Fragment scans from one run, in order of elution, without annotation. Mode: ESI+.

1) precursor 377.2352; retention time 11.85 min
peaks = [(293.2142,100),(253.1198,37),(251.1402,86),(250.1823,32),(249.0577,59),(223.1263,32),(183.1565,38),(171.0974,98),(159.0879,95),(157.1392,66)]

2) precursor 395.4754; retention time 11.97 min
peaks = [(377.3148,83),(376.3671,47),(350.3427,27),(325.2468,31),(311.2200,100),(293.1179,50),(270.1296,26),(269.1856,60),(268.1121,31),(251.1267,39)]

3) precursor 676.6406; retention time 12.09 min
peaks = [(659.2963,100),(658.3058,63),(657.3393,94),(647.2911,63),(633.3515,99),(619.3241,62),(597.2153,61),(393.3654,47),(377.2358,90),(345.0966,61)]

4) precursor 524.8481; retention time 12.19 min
peaks = [(480.3784,17),(479.3141,71),(464.4360,18),(360.2280,29),(359.6990,27),(359.2370,80),(357.7329,13),(314.2958,14),(313.2423,100),(283.1910,15)]

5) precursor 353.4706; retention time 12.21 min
peaks = [(336.3619,10),(335.2905,22),(334.3427,100),(325.2675,13),(324.2910,59),(316.2948,29),(308.3110,12),(306.2452,21),(226.1653,19),(126.1448,25)]

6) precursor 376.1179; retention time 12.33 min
peaks = [(360.2399,23),(359.2666,100),(358.2955,43),(315.2469,88),(297.2284,45),(287.2845,58),(273.1943,15),(249.1632,25),(189.1399,19),(135.1361,17)]

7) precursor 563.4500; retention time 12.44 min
peaks = [(459.2679,5),(445.2219,16),(331.1629,22),(316.2297,7),(315.2314,27),(273.2202,12),(272.2604,6),(239.0630,6),(196.0753,8),(195.0562,100)]

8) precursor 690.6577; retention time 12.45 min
peaks = [(578.2241,16),(577.2714,56),(564.2571,36),(563.2827,100),(463.2530,23),(368.1781,10),(351.1899,17),(350.1804,66),(336.1666,25),(232.1611,13)]

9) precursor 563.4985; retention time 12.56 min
peaks = [(459.2486,63),(445.1671,22),(431.2483,24),(333.1877,21),(332.1982,38),(331.2241,100),(315.2183,89),(273.2133,33),(225.0715,39),(195.0328,75)]

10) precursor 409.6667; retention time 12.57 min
peaks = [(392.3407,15),(391.2446,40),(365.3126,9),(286.0934,9),(285.1517,66),(284.1642,45),(283.1675,12),(268.1706,33),(267.1556,100),(249.1345,8)]

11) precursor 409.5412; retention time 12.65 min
peaks = [(392.2884,20),(391.2973,78),(339.2036,14),(307.1304,12),(285.1423,52),(284.1635,58),(283.1128,23),(268.1716,21),(267.1719,100),(227.1370,11)]

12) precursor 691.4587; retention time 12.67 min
peaks = [(689.4055,30),(673.3418,27),(672.4979,36),(671.3650,80),(591.2951,31),(577.3157,61),(576.2980,100),(549.4067,21),(463.3080,32),(462.2982,83)]

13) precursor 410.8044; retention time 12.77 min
peaks = [(394.2930,31),(393.3160,100),(391.2683,7),(267.1533,20),(265.1598,8),(215.1725,10),(213.0953,6),(191.1266,21),(173.0965,8),(125.1580,9)]

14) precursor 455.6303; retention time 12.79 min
peaks = [(439.1620,74),(438.3094,87),(435.8710,58),(432.6814,59),(413.0923,96),(341.0851,100),(330.3605,62),(313.2361,89),(225.1470,63),(185.1969,64)]

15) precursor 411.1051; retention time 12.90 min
peaks = [(394.2696,22),(393.2784,100),(392.2328,13),(391.2277,25),(381.3833,12),(285.1458,24),(284.1594,17),(269.1517,12),(267.1837,27),(191.1129,20)]

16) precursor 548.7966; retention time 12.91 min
peaks = [(531.4498,9),(530.3388,8),(300.3002,6),(299.2697,5),(298.2521,24),(295.2457,22),(294.2764,100),(293.3493,9),(292.2775,19),(280.2873,12)]

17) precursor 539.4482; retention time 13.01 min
peaks = [(496.1668,8),(435.2377,16),(421.2849,17),(307.2709,31),(291.1871,25),(225.0485,17),(196.1008,11),(195.0807,100),(181.0516,26),(151.0930,14)]

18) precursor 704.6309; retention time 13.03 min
peaks = [(685.4467,5),(579.2289,5),(578.2910,35),(577.2811,100),(478.2524,7),(477.2024,15),(368.1974,10),(351.1744,16),(350.1970,69),(232.1335,12)]

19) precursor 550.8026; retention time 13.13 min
peaks = [(533.4595,2),(532.4738,9),(300.2501,17),(295.2910,20),(294.2838,100),(282.3097,7)]

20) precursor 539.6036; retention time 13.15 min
peaks = [(435.2935,25),(394.2749,29),(393.2181,36),(312.2601,25),(311.2914,100),(307.1751,28),(291.1980,28),(256.1793,26),(195.0484,49),(181.0752,22)]

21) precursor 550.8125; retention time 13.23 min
peaks = [(532.5305,8),(370.2531,5),(301.3370,3),(300.2454,15),(296.2458,3),(295.2833,23),(294.2708,100),(282.3401,6)]

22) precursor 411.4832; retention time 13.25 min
peaks = [(395.2962,41),(393.2888,93),(354.2065,26),(353.2468,100),(341.2322,47),(287.1561,49),(285.1834,58),(269.1301,70),(267.1764,45),(229.1658,28)]

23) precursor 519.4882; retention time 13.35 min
peaks = [(460.2231,21),(459.2263,76),(431.2672,14),(418.1801,27),(417.2080,100),(332.2550,20),(331.2062,54),(315.2374,17),(273.2123,32),(151.0891,25)]

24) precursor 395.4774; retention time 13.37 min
peaks = [(378.2631,25),(377.2669,81),(325.2558,16),(312.2323,15),(311.1899,100),(307.2052,20),(293.2525,32),(271.2268,13),(269.1841,42),(251.1728,26)]

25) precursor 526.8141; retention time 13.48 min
peaks = [(508.4750,11),(301.2424,4),(300.2830,17),(282.3379,9),(271.2853,18),(270.2777,100)]

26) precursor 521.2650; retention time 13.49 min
peaks = [(415.2723,12),(313.2294,30),(273.1567,39),(253.0327,17),(239.0072,16),(225.1199,11),(195.0276,22),(181.0361,9),(152.0630,9),(151.0656,100)]

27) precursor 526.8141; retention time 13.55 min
peaks = [(509.6083,3),(508.4628,4),(490.4722,2),(300.2907,17),(282.3040,5),(271.2818,19),(270.2868,100)]

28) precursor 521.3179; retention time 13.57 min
peaks = [(460.2590,23),(459.1805,17),(419.2811,20),(313.1878,25),(273.2023,31),(253.0077,27),(239.0673,26),(224.9856,15),(195.0407,22),(151.0520,100)]

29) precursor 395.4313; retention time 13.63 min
peaks = [(378.3010,26),(377.3160,91),(325.2396,18),(312.2505,20),(311.2144,100),(307.2370,21),(293.2404,39),(283.2100,12),(269.1992,35),(251.1664,26)]

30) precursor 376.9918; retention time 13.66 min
peaks = [(319.2244,34),(307.1793,33),(305.2064,51),(293.2286,100),(263.2318,59),(251.1667,70),(249.1492,77),(171.1458,46),(159.1176,46),(157.1270,34)]

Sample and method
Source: Fungi
Acquired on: amaZon X
Preparation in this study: Crude extracts of fungal strains in pure culture analysed by UPLC-ESI-MS/MS on an amaZon X ion trap.
Method: UPLC-ESI-MS/MS, amaZon X
Material: crude extract of pure fungal culture
Setting: root endosphere isolate
Project: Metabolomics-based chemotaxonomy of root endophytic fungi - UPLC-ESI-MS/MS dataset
